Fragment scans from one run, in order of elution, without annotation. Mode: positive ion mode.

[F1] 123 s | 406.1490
Intense (>50%) | 303.0852
Moderate (10-50%) | 151.0372 / 193.0458 / 304.0929 / 285.0661 / 406.1518 / 208.0008 / 258.0940 / 104.0682 / 179.0295 / 205.0787 / 243.0679 / 377.0262 / 303.1168 / 314.8821 / 175.0759 / 208.9526 / 216.9529

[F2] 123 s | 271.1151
Intense (>50%) | 271.1185
Moderate (10-50%) | 226.0984 / 234.9616 / 255.0190 / 169.0600 / 266.8924 / 212.0692 / 224.9093 / 229.9970 / 229.0979 / 156.0822 / 195.0166 / 153.0566 / 228.1086 / 236.9009 / 253.9611 / 136.0775 / 257.0329

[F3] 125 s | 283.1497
Intense (>50%) | 283.1503
Moderate (10-50%) | 243.0463 / 260.0709 / 94.0752 / 151.1043 / 123.0851 / 249.1099 / 265.1568 / 83.0857 / 114.0846 / 265.1321 / 235.9120 / 181.0498 / 141.8762 / 211.9399 / 265.2683 / 266.0701
Faint (<10%) | 201.0378

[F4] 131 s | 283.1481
Intense (>50%) | 273.1047 / 182.0749 / 273.1250 / 267.1562 / 229.9972 / 158.1041 / 128.9878 / 162.0675 / 181.0659 / 221.0229 / 245.8923 / 125.1351 / 148.0040 / 224.0859 / 158.9842 / 263.8997 / 148.0622 / 273.0771

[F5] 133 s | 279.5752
Intense (>50%) | 268.0713
Moderate (10-50%) | 245.0343 / 146.0192 / 232.0586 / 205.0589 / 238.9839 / 160.9641 / 242.0849 / 277.1035 / 259.0620 / 207.0113 / 272.8599 / 141.0898 / 115.0417 / 159.0822 / 170.0585 / 109.0679 / 241.0367

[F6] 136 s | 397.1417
Intense (>50%) | 329.1107 / 341.0601 / 368.9336 / 379.1128 / 185.0370 / 301.0224 / 209.0777 / 219.1286 / 243.0303 / 209.0502 / 140.0647 / 225.1121 / 301.1191 / 355.1940 / 363.1271 / 289.9926 / 395.1379 / 309.1653

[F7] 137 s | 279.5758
Intense (>50%) | 268.0700
Moderate (10-50%) | 185.0806 / 277.0640 / 259.0663 / 269.0736 / 200.0305 / 223.0471 / 153.0513 / 202.0494 / 270.0649 / 207.0479 / 169.0467 / 261.0402 / 260.0648 / 156.9713 / 206.0491 / 235.0344 / 237.0292

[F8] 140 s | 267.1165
Intense (>50%) | 148.1008 / 152.0285 / 147.0629 / 250.1859 / 223.0405 / 194.9180 / 251.1381 / 232.1433 / 249.1097
Moderate (10-50%) | 223.1417 / 208.0640 / 257.0808 / 141.0494 / 249.0720 / 249.1600

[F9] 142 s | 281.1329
Intense (>50%) | 281.1358
Moderate (10-50%) | 265.1388 / 223.0403 / 123.0385 / 247.0049 / 234.1226 / 241.0413 / 170.0712 / 113.0572 / 227.8845 / 139.0132 / 220.9188 / 159.1070 / 279.1155 / 209.0963 / 228.0679 / 251.1378 / 271.0793

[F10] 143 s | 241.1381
Intense (>50%) | 241.1398
Moderate (10-50%) | 194.9067 / 163.0702 / 210.0361 / 187.0389 / 133.0672 / 239.3006 / 115.0756 / 85.0264 / 186.8973 / 223.1503 / 195.0624 / 222.8975 / 221.0579 / 231.0338
Faint (<10%) | 86.0098

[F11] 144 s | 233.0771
Intense (>50%) | 233.0753
Moderate (10-50%) | 222.0835 / 162.0494 / 168.0229 / 216.9437 / 133.1039 / 189.1249 / 224.8611 / 137.1200 / 200.0502 / 195.1318 / 181.0842 / 224.7386 / 158.9989 / 223.0669

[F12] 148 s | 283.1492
Intense (>50%) | 283.1522
Moderate (10-50%) | 265.1414
Faint (<10%) | 105.0357 / 267.1677 / 121.0916 / 262.0575 / 255.0162 / 149.0624 / 259.2346 / 158.9944 / 265.1032 / 161.0046 / 239.0580 / 249.2579 / 219.0202 / 81.0669 / 260.0529 / 166.0930

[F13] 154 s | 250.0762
Intense (>50%) | 250.0762 / 219.0225 / 184.0585 / 201.0058
Moderate (10-50%) | 119.0191 / 98.9758 / 237.0308 / 206.0663 / 232.0762 / 163.0345 / 175.0967 / 148.0424 / 170.0789 / 205.0698 / 241.0734 / 108.0467 / 87.0453 / 181.0145

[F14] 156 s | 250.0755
Intense (>50%) | 250.0758
Moderate (10-50%) | 143.0453 / 184.0576 / 176.0309 / 243.1048 / 163.0752 / 248.0481 / 99.0452 / 133.0419 / 185.1480 / 123.0208 / 221.0164 / 152.9480 / 97.0298 / 201.0088 / 209.1164 / 175.0519 / 233.1636

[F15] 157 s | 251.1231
Intense (>50%) | 251.1231
Moderate (10-50%) | 234.9456 / 219.0138 / 209.0618 / 157.0888 / 165.0548 / 235.0468 / 217.1375 / 187.0634 / 193.0899 / 237.0663 / 158.9965
Faint (<10%) | 193.1646 / 235.0957 / 135.8266

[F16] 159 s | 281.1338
Intense (>50%) | 281.1321
Moderate (10-50%) | 265.1335 / 167.0721 / 206.9739 / 187.0718 / 225.1094 / 177.1267 / 263.1236 / 279.1158 / 139.0157 / 223.1030 / 229.9819 / 249.0611 / 250.0631 / 116.9807 / 264.1277 / 265.0768 / 209.1426

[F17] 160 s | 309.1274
Intense (>50%) | 293.1385 / 249.1443 / 168.0491 / 173.0974 / 175.1023 / 216.0796 / 231.1007 / 235.0898 / 209.1542 / 291.1268 / 302.0983 / 163.1140 / 285.0561 / 165.0907 / 283.0824 / 151.0356 / 247.1648 / 307.1111

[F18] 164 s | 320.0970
Intense (>50%) | 219.1031 / 167.0728 / 239.0802 / 311.0964 / 91.0556 / 113.0404 / 189.0873 / 224.0648 / 131.0899 / 158.9941 / 260.0782
Moderate (10-50%) | 175.0723 / 188.0765 / 243.0119 / 177.0012 / 177.0843 / 249.1101 / 271.0927

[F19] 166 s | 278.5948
Intense (>50%) | 267.0941 / 154.0512
Moderate (10-50%) | 168.0531 / 256.0250 / 136.0729 / 200.0647 / 157.1040 / 191.1056 / 249.0847 / 186.0627 / 211.0768 / 141.0991 / 144.0525 / 233.0789 / 240.0810 / 258.0860 / 130.0909 / 173.1105

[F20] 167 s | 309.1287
Intense (>50%) | 174.0656 / 280.1049 / 307.1439 / 267.0128 / 297.1070 / 289.0679 / 181.0529 / 254.2786 / 271.1026 / 221.1145 / 159.0268 / 200.9981 / 178.0370 / 200.0844 / 260.0686 / 289.1390 / 171.0597 / 290.0948

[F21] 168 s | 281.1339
Intense (>50%) | 281.1364
Moderate (10-50%) | 167.0695 / 243.9048
Faint (<10%) | 209.0793 / 244.9936 / 124.0436 / 123.0437 / 81.0686 / 193.1178 / 229.1914 / 169.0341 / 217.0556 / 215.8835 / 227.1428 / 270.9748 / 190.0553 / 221.1500 / 223.0941

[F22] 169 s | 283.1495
Intense (>50%) | 283.1497 / 265.1445
Moderate (10-50%) | 123.0435 / 158.9990 / 161.0952 / 187.0226 / 223.1207 / 109.0614 / 123.0672 / 182.0154 / 213.0456 / 124.0479 / 181.0632 / 183.0974 / 237.0329 / 281.1335 / 216.1204 / 260.9105

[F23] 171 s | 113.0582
Intense (>50%) | 113.0600
Faint (<10%) | 113.5426 / 113.3475 / 113.2097

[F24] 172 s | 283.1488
Intense (>50%) | 283.1529 / 123.0382
Moderate (10-50%) | 181.0456 / 219.0173 / 234.0980 / 270.0505 / 205.0384 / 124.0433 / 262.1372 / 99.0452 / 167.0305 / 149.0934 / 252.0536 / 255.0344 / 167.0640 / 182.0531 / 251.1250 / 229.0040

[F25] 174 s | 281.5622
Intense (>50%) | 181.0500
Moderate (10-50%) | 110.9665 / 219.0204 / 181.0201 / 270.0537 / 170.0089 / 271.1057 / 252.0888 / 98.9741 / 194.0292 / 275.0350 / 123.0407 / 183.0540 / 279.0560 / 123.0827 / 201.0036 / 236.0861 / 261.0585

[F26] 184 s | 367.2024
Intense (>50%) | 236.1405
Moderate (10-50%) | 365.1341 / 218.1299 / 305.0440 / 112.0347 / 305.0996 / 267.1252 / 310.0823 / 365.1860 / 342.1351 / 291.1062 / 229.0978 / 237.1446 / 91.0385 / 148.0475 / 109.0636 / 221.1114 / 253.0509

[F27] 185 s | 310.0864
Intense (>50%) | 310.0899 / 291.1050
Moderate (10-50%) | 263.1066 / 165.0011 / 308.1582 / 237.0848 / 227.0549 / 275.0630 / 292.1037 / 125.1037 / 167.0676 / 193.0485 / 294.0699 / 170.9893 / 115.0501 / 161.0169 / 175.0917 / 181.0496

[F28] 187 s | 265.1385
Intense (>50%) | 209.1162 / 167.1121 / 217.0730 / 144.1097 / 163.1059 / 189.0872 / 249.0593 / 227.0526 / 249.1548
Moderate (10-50%) | 151.1187 / 191.1054 / 249.1053 / 205.0856 / 123.0363 / 246.0717 / 183.1025 / 210.0507 / 245.0713

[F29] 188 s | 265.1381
Intense (>50%) | 265.1403
Moderate (10-50%) | 209.1155 / 187.1096
Faint (<10%) | 229.0764 / 112.0810 / 245.0992 / 189.1254 / 131.0851 / 97.0653 / 219.0077 / 95.0821 / 149.0958 / 209.1567 / 227.0584 / 205.0906 / 220.0434 / 231.1408 / 167.0718

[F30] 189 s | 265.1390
Intense (>50%) | 265.1411
Moderate (10-50%) | 209.1150
Faint (<10%) | 131.0876 / 223.1238 / 221.1203 / 244.1744 / 257.0839 / 167.1072 / 245.0933 / 193.1066 / 218.0718 / 231.1188 / 247.1052 / 201.1308 / 167.0720 / 221.1499 / 234.9921 / 229.0798

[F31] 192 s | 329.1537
Intense (>50%) | 329.1572
Moderate (10-50%) | 288.7493 / 211.0753 / 174.0732 / 272.0868 / 163.0473 / 165.0854 / 311.1309 / 137.0525 / 153.0539 / 212.0787 / 225.0902 / 226.1172 / 141.0918 / 255.1268 / 149.0546 / 175.0230 / 211.1430

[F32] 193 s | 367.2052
Intense (>50%) | 367.2083
Moderate (10-50%) | 205.1383 / 307.0679 / 123.0362 / 184.1035 / 127.0760 / 163.1160 / 281.0485 / 155.1032 / 291.1604 / 248.9931 / 349.1865 / 277.1062 / 350.2160 / 269.1678 / 365.1978 / 161.0951 / 204.0729

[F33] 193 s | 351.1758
Intense (>50%) | 351.1781 / 265.0848
Moderate (10-50%) | 349.1597 / 293.1790 / 249.0497 / 107.0492 / 207.1255 / 223.0135 / 333.2022 / 349.1323 / 193.8100 / 137.9889 / 267.0905 / 311.1188 / 172.0742 / 207.0882 / 294.0901 / 197.1372

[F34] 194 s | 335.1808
Intense (>50%) | 335.1853
Moderate (10-50%) | 160.0428 / 253.0603 / 311.1821 / 197.0478 / 263.0739 / 169.1219 / 233.1120 / 325.1020 / 243.0800 / 318.9552 / 295.9921 / 239.0327 / 255.0442 / 298.1786 / 166.0566 / 215.0443 / 297.0929

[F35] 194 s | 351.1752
Intense (>50%) | 351.1753 / 349.1286 / 318.1022 / 349.1956 / 258.0796 / 310.0975 / 304.0533
Moderate (10-50%) | 165.0880 / 157.1012 / 179.1012 / 267.0878 / 306.0672 / 294.1277 / 229.0524 / 266.0690 / 233.0998 / 333.1647 / 269.1450

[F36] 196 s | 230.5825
Intense (>50%) | 220.2272 / 137.0598 / 192.0622 / 201.0661 / 208.7772 / 209.0939 / 213.0199 / 193.0626 / 150.0600 / 212.0763 / 193.0903 / 210.0770 / 96.0870 / 97.0597
Moderate (10-50%) | 161.1359 / 174.0421

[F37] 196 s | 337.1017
Intense (>50%) | 337.1044
Moderate (10-50%) | 231.0586 / 255.0797 / 335.0595 / 205.0789 / 335.1735 / 178.0584 / 243.0433 / 284.9252 / 285.0597 / 317.0346 / 335.1464 / 188.1331 / 181.0445 / 234.0835 / 168.0363 / 211.0682 / 321.1399

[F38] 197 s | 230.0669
Intense (>50%) | 230.0706
Moderate (10-50%) | 160.9919 / 149.0620 / 148.9310 / 179.0004 / 197.0217 / 192.0567 / 105.0331 / 183.0490 / 143.0695 / 167.1057 / 181.0418 / 107.0372 / 163.0375 / 105.0157 / 187.0720 / 208.0528 / 213.0984

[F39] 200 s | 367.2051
Intense (>50%) | 367.2079
Moderate (10-50%) | 349.2043 / 365.1905 / 99.0494 / 201.0801 / 185.9649 / 213.1157 / 249.1004 / 285.0898 / 317.1161 / 357.8719 / 157.1040 / 93.0255 / 234.1626 / 351.2310 / 252.1270 / 309.1668 / 351.0892

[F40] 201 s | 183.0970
Intense (>50%) | 183.0998
Moderate (10-50%) | 131.9805 / 133.0603 / 115.9703 / 141.9708 / 129.9521 / 90.9472 / 117.0688 / 177.9783 / 109.0614 / 148.9768 / 107.0843 / 123.0937 / 157.1386 / 161.0924 / 159.9738 / 119.0857 / 168.9795

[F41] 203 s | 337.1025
Intense (>50%) | 337.1038
Moderate (10-50%) | 335.1811 / 151.0403 / 97.0712 / 326.1035 / 239.1158 / 297.0311 / 235.1048 / 241.0753 / 298.9907 / 309.1618 / 300.1040 / 303.0782 / 175.0757 / 214.0379 / 237.1490 / 298.1889 / 235.0712

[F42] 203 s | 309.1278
Intense (>50%) | 309.1304
Moderate (10-50%) | 271.0924 / 297.7695 / 155.0685 / 188.1490 / 307.1552 / 209.0761 / 217.0523 / 196.1431 / 205.1183 / 251.1188 / 299.0733 / 184.0711 / 210.9376 / 240.1701 / 291.1876 / 230.0209 / 237.1490

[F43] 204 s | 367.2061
Intense (>50%) | 367.2091
Moderate (10-50%) | 365.1897 / 251.1263 / 365.1349 / 365.1590 / 222.1816
Faint (<10%) | 194.1290 / 247.1426 / 327.1267 / 351.1783 / 111.0398 / 339.1100 / 203.0160 / 252.1045 / 310.1762 / 235.0896 / 303.1615 / 207.1370

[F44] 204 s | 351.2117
Intense (>50%) | 351.2087
Moderate (10-50%) | 333.2031 / 207.1312 / 335.1719 / 347.9018 / 236.0952 / 277.1394 / 235.0941 / 325.1020 / 349.1924 / 95.0841 / 187.0743 / 229.0705 / 162.0596 / 278.1150 / 349.2701 / 233.1607 / 305.1656

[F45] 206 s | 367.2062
Intense (>50%) | 367.2087
Moderate (10-50%) | 251.1209 / 365.1970 / 365.1373 / 165.0958 / 349.1956 / 247.1052 / 347.1781 / 195.0938 / 251.1822 / 139.0767 / 350.2052 / 141.0565 / 153.0541 / 231.1158 / 272.1331 / 213.0429 / 265.1449

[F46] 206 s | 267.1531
Intense (>50%) | 249.0625 / 119.0836 / 141.0943 / 195.0320 / 105.0764 / 194.0820 / 128.0433 / 190.0608 / 250.0724 / 233.1578 / 249.1380 / 249.8993
Moderate (10-50%) | 195.0654 / 248.1394 / 250.1923 / 249.1003 / 196.1098 / 251.1948

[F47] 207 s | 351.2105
Intense (>50%) | 349.1620 / 233.0785 / 314.8251 / 233.1302 / 201.0910 / 315.1786 / 294.1310 / 213.0455 / 223.0224 / 320.1442 / 165.0905 / 293.1380 / 333.2167 / 155.0015 / 271.1284 / 338.0509 / 249.0905 / 277.0929

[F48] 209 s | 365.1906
Intense (>50%) | 365.1931
Moderate (10-50%) | 363.1800 / 349.1999 / 305.0153 / 225.1057 / 174.1070 / 149.1054 / 89.0615 / 107.0449 / 307.1860 / 182.1547 / 161.0923 / 101.0489 / 309.1682 / 147.0818 / 218.1535 / 243.1013 / 305.1788

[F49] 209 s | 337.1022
Intense (>50%) | 337.1042
Moderate (10-50%) | 335.1569 / 298.1606 / 320.0935 / 255.1134 / 230.0626 / 156.0915 / 181.0784 / 277.0955 / 313.0565 / 314.1251
Faint (<10%) | 215.0642 / 309.1015 / 318.1440 / 319.1927 / 293.1748 / 279.1181 / 321.1704

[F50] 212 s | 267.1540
Intense (>50%) | 267.1558
Faint (<10%) | 221.0396 / 212.9258 / 169.0904 / 195.0980 / 207.0332 / 95.0858 / 223.0876 / 233.1174 / 248.9988 / 167.1023 / 235.1072 / 238.0908 / 153.0782 / 256.9202 / 170.0863 / 229.0427 / 249.2062

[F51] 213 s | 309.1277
Intense (>50%) | 309.1320
Moderate (10-50%) | 286.0794 / 275.1998 / 307.1235 / 206.0348 / 108.0343 / 151.1137 / 167.0357 / 100.0565 / 186.9707 / 199.0655 / 247.0821 / 229.0766 / 211.9857 / 249.1438 / 205.0326 / 227.0373 / 237.0353

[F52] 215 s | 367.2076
Intense (>50%) | 367.2049
Moderate (10-50%) | 365.1902 / 179.0401 / 165.0881 / 193.0624 / 155.1108 / 308.1965 / 89.0580 / 288.2017 / 199.0996 / 333.1662 / 335.1904 / 222.1521 / 291.1595 / 348.1101 / 147.1109 / 230.9856 / 249.1411

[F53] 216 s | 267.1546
Intense (>50%) | 267.1569
Moderate (10-50%) | 100.0666 / 249.1106 / 207.1370 / 155.0537 / 186.8021 / 202.0808 / 245.0745 / 265.1415 / 261.0617 / 159.0769 / 195.1042 / 161.1078
Faint (<10%) | 248.1487 / 264.0822 / 248.3024 / 180.1449 / 223.1326

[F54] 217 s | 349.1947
Intense (>50%) | 349.1999
Moderate (10-50%) | 239.0881 / 219.0992 / 257.1475 / 95.0880 / 113.0593 / 269.1818 / 275.0447 / 204.0900 / 247.0893 / 164.1171 / 209.0732 / 247.1331 / 332.1307 / 235.1200 / 109.1113 / 236.0034 / 347.1758

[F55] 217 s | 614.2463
Intense (>50%) | 317.1157
Moderate (10-50%) | 614.2549 / 221.0549 / 335.0887 / 97.0281 / 308.1856 / 441.1498 / 594.7146 / 177.0099 / 485.2164 / 260.0939 / 299.0905 / 316.1038 / 443.6669 / 184.0819 / 284.1653 / 94.8881 / 231.0208

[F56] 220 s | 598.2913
Intense (>50%) | 184.0733 / 183.0988
Moderate (10-50%) | 365.1606 / 297.1773 / 328.1327 / 335.1830 / 445.9395 / 391.2249 / 415.1673 / 332.0584 / 525.3475 / 183.8525 / 278.0985 / 412.1094 / 555.2717 / 179.0667 / 185.0768 / 408.1891

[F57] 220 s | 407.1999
Intense (>50%) | 407.2018
Moderate (10-50%) | 251.1245 / 385.1042 / 405.2186 / 272.9846 / 391.1974 / 185.1184 / 291.1606 / 151.0747 / 165.0825 / 284.1287 / 307.9203 / 390.0795 / 123.0408 / 233.1365 / 245.0683 / 248.0986 / 389.1722

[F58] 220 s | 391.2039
Intense (>50%) | 389.1920 / 389.2520 / 298.1341
Moderate (10-50%) | 235.1538 / 243.0181 / 191.0724 / 285.0728 / 372.7114 / 233.9369 / 239.1191 / 192.1061 / 211.1287 / 251.1187 / 353.1255 / 360.9335 / 366.1507 / 181.1192 / 289.1795

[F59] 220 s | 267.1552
Intense (>50%) | 267.1567
Moderate (10-50%) | 91.0556 / 168.0438 / 97.0654 / 230.9251 / 265.1610 / 249.0437 / 141.0943 / 237.1093 / 225.0585 / 137.0945
Faint (<10%) | 245.0714

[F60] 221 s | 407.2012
Intense (>50%) | 407.2046
Moderate (10-50%) | 251.1259 / 389.1986 / 171.0541 / 177.0812 / 399.6831 / 287.1607 / 300.1865 / 372.8952 / 133.0624 / 211.1659 / 229.1034 / 388.9075 / 197.0839 / 252.1260 / 387.1187 / 396.0683 / 207.1023

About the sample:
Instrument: maXis
Run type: blank
Method: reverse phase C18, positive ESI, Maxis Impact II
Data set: Lululemon clothes study
